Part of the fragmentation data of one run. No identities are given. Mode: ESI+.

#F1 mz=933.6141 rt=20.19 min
strong (>30%): 933.6130
weak (<5%): 931.5908

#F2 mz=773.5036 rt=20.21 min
strong (>30%): 773.5035
medium (5-30%): 195.0035
weak (<5%): 771.5214

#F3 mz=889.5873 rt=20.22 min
strong (>30%): 889.5869
weak (<5%): 887.5736

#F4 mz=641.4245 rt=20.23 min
strong (>30%): 641.4247
weak (<5%): 348.2214 309.2796

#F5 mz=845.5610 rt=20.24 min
strong (>30%): 845.5618
weak (<5%): 843.5444

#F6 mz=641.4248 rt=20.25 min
strong (>30%): 641.4254
weak (<5%): 348.2231 309.2809 215.1287 156.0335

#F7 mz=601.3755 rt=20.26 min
strong (>30%): 601.3754
weak (<5%): 599.4037 309.2789 215.1291

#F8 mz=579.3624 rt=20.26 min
strong (>30%): 579.3628
weak (<5%): 577.5206 310.2820 309.2800 215.1283

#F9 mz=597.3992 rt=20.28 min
strong (>30%): 597.3993
weak (<5%): 595.3778 561.3574 309.2797 215.1283

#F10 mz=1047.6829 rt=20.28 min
strong (>30%): 1047.6824
weak (<5%): 1045.6681 860.5825 859.5765 837.4438 766.4334 765.4257 577.3218 309.2791

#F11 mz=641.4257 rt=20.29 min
strong (>30%): 641.4244
weak (<5%): 639.4087 309.2794 215.1286 156.0333

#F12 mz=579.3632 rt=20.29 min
strong (>30%): 579.3621
weak (<5%): 309.2794

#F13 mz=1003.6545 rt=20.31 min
strong (>30%): 1003.6557
weak (<5%): 1001.6387 815.5493 793.4205 721.4009 309.2803

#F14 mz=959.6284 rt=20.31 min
strong (>30%): 959.6279
weak (<5%): 957.6131 771.5261 749.3905 677.3707 310.2828 309.2789

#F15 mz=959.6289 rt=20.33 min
strong (>30%): 959.6299
weak (<5%): 957.6141 677.3752 309.2805 226.9521

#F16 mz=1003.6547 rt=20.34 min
strong (>30%): 1003.6563
weak (<5%): 1001.6445

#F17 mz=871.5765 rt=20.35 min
strong (>30%): 871.5766
weak (<5%): 869.5600 309.2794

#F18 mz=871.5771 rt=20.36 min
strong (>30%): 871.5771
weak (<5%): 869.5605

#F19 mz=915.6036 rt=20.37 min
strong (>30%): 915.6024
weak (<5%): 913.5880 714.4718

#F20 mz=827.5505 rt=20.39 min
strong (>30%): 827.5513
weak (<5%): 825.5338 226.9530

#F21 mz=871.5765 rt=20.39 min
strong (>30%): 871.5769
weak (<5%): 869.5603

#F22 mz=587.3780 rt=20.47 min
strong (>30%): 587.3785
medium (5-30%): 586.8718 586.3699

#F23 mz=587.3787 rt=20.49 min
strong (>30%): 587.3773
weak (<5%): 585.3697

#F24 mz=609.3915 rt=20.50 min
strong (>30%): 609.3906
weak (<5%): 309.2809

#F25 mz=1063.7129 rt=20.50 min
strong (>30%): 1063.7128
medium (5-30%): 1061.7003
weak (<5%): 903.6044 781.4578 198.9744

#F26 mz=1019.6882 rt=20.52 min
strong (>30%): 1019.6869
medium (5-30%): 1017.6716

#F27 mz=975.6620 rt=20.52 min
strong (>30%): 975.6604
medium (5-30%): 973.6468

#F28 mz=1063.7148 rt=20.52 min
strong (>30%): 1063.7111
medium (5-30%): 1061.6965
weak (<5%): 791.4824 198.9737

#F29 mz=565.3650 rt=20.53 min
strong (>30%): 565.3644 226.9520
medium (5-30%): 362.9273 90.9767
weak (<5%): 294.9395

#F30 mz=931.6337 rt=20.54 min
strong (>30%): 931.6342
medium (5-30%): 929.6183
weak (<5%): 226.9521

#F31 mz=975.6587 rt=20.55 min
strong (>30%): 975.6603
medium (5-30%): 973.6442
weak (<5%): 226.9526 90.9770

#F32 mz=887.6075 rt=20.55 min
strong (>30%): 887.6069
weak (<5%): 885.5920

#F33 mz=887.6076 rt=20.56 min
strong (>30%): 887.6089
medium (5-30%): 885.5912
weak (<5%): 90.9771

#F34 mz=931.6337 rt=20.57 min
strong (>30%): 931.6326
medium (5-30%): 929.6185

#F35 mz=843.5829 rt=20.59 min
strong (>30%): 843.5818
weak (<5%): 841.5673

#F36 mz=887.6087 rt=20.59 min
strong (>30%): 887.6080
medium (5-30%): 885.5917

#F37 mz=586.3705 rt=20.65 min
strong (>30%): 586.3698

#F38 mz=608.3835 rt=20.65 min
strong (>30%): 608.3836

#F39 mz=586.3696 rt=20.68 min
strong (>30%): 586.3699
medium (5-30%): 585.4012

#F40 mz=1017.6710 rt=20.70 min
strong (>30%): 1017.6696
weak (<5%): 1015.6395

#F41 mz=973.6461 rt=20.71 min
strong (>30%): 973.6443
weak (<5%): 971.6328

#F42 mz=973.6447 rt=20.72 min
strong (>30%): 973.6443

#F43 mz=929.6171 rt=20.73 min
strong (>30%): 929.6188
medium (5-30%): 791.4820
weak (<5%): 198.9752

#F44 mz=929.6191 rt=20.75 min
strong (>30%): 929.6180
weak (<5%): 793.4974 198.9751

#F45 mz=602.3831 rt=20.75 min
strong (>30%): 602.3827
medium (5-30%): 601.8713

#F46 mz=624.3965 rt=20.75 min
strong (>30%): 624.3953
weak (<5%): 283.2640

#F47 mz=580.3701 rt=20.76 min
strong (>30%): 580.3702
weak (<5%): 242.9263

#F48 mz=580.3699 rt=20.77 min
strong (>30%): 580.3690
weak (<5%): 199.1332

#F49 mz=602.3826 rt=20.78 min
strong (>30%): 602.3818
weak (<5%): 283.2630 265.9630 199.1320

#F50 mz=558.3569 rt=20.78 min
strong (>30%): 558.3560
weak (<5%): 557.8481

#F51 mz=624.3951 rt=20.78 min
strong (>30%): 624.3948
medium (5-30%): 623.8847
weak (<5%): 623.4518

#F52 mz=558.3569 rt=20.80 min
strong (>30%): 558.3563
medium (5-30%): 557.8463

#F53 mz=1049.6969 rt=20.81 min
strong (>30%): 1049.6960
weak (<5%): 793.4568

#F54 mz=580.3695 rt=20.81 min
strong (>30%): 580.3684
medium (5-30%): 579.8594

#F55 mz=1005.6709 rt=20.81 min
strong (>30%): 1005.6698
medium (5-30%): 1004.6503

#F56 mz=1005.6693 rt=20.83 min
strong (>30%): 1005.6696
medium (5-30%): 1004.6510

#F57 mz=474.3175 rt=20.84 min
strong (>30%): 474.3171
weak (<5%): 472.8035 472.3000

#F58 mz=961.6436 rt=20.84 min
strong (>30%): 961.6453
medium (5-30%): 960.6262

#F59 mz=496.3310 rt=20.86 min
strong (>30%): 496.3303
medium (5-30%): 226.9522
weak (<5%): 494.8185 494.3156 158.9651 90.9765

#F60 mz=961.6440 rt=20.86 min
strong (>30%): 961.6442
medium (5-30%): 960.6240

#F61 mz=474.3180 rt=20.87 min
strong (>30%): 474.3173
weak (<5%): 472.2987

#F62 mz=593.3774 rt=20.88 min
strong (>30%): 593.3774
weak (<5%): 309.2794 199.1333

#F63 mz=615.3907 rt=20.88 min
strong (>30%): 615.3908
weak (<5%): 613.4301 309.2793 199.1336

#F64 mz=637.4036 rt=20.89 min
strong (>30%): 637.4045
weak (<5%): 635.4128 606.4025 571.8667 571.3669 309.2802 226.9523 199.1338 90.9770

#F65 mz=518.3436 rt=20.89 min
strong (>30%): 518.3439
weak (<5%): 516.8308 516.3295

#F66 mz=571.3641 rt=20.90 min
strong (>30%): 571.3652
weak (<5%): 540.8571 540.3572 309.2800 199.1343

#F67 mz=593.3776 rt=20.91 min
strong (>30%): 593.3781
weak (<5%): 562.3691 309.2789 199.1336

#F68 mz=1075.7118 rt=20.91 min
strong (>30%): 1075.7117
weak (<5%): 1073.7100 904.6083 903.6011 794.4631 793.4551

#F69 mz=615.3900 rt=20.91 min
strong (>30%): 615.3909
weak (<5%): 613.3953 584.3845 549.3494 199.1343

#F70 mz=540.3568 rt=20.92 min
strong (>30%): 540.3568
weak (<5%): 538.8456

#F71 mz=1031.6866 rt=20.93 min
strong (>30%): 1031.6862
weak (<5%): 1029.6707 859.5729 750.4330 749.4280

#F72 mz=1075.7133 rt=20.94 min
strong (>30%): 1075.7125
weak (<5%): 1073.7147 904.6050 903.6010 865.4734 794.4598 793.4594

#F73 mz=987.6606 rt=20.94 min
strong (>30%): 987.6605
weak (<5%): 777.4264 705.4035

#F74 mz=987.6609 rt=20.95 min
strong (>30%): 987.6605
weak (<5%): 705.4026

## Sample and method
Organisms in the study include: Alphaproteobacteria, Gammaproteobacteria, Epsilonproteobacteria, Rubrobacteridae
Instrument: maXis
Preparation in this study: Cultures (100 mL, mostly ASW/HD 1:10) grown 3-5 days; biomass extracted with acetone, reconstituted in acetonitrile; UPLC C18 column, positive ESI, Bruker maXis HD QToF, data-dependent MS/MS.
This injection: method: C18 reversed phase, positive ESI, maXis QToF; material: bacterial cells; extract: acetone extract of biomass
Project: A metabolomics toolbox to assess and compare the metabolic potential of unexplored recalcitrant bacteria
